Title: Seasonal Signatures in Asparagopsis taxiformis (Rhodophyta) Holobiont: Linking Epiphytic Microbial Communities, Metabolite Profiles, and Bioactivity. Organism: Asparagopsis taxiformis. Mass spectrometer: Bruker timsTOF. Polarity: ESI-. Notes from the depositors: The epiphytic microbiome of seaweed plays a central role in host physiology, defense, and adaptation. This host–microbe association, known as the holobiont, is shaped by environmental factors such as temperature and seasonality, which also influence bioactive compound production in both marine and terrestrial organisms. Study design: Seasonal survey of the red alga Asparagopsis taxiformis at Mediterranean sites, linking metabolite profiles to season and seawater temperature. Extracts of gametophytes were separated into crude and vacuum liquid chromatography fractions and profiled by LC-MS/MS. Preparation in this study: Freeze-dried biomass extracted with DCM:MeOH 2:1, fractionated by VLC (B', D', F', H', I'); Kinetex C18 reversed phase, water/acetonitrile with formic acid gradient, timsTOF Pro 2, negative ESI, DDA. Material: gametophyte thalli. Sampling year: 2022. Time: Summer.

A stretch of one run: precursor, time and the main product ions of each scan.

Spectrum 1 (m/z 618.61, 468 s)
126.90 100
159.84 45
160.84 53
238.75 53
240.75 54
242.75 49
296.93 51

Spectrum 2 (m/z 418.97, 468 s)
172.84 100

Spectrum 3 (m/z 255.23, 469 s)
255.23 100

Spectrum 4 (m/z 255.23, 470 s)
255.23 100

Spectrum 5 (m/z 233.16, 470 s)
233.15 100

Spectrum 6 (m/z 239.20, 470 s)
221.07 100
239.21 95

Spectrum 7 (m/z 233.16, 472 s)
233.16 100
233.55 2

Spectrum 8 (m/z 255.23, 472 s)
179.34 13
255.23 100

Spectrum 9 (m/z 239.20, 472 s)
239.20 100

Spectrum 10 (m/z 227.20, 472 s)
227.20 100

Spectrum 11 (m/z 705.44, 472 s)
126.90 100
205.16 52

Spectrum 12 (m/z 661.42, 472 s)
126.90 100

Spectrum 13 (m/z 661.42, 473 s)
126.91 100
205.16 80

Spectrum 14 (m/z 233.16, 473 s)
233.16 100

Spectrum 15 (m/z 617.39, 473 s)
126.90 100

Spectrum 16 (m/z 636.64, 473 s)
101.30 5
126.91 100
160.84 5
214.83 4
348.89 9
414.74 4
496.67 7
498.67 4

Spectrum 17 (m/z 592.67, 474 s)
126.91 100
195.07 61

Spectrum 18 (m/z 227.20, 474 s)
227.20 100

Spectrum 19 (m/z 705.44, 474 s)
116.93 68
126.90 100

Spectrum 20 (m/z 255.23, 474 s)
255.23 100

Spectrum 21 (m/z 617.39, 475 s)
126.90 100

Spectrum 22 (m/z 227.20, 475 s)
227.20 100

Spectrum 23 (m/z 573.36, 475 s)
126.91 100
400.23 79

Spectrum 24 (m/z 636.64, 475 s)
126.90 100
162.84 6
240.75 7
245.09 6
346.90 7
414.75 9
475.04 7
498.66 6
590.65 7

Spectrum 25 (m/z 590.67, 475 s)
126.90 100

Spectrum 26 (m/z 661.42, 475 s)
126.90 100

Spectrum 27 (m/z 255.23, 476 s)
255.23 100

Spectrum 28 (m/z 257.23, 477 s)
115.04 100

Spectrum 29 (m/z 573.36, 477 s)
126.91 100

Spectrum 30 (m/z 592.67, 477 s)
126.90 100
158.84 59
214.84 53
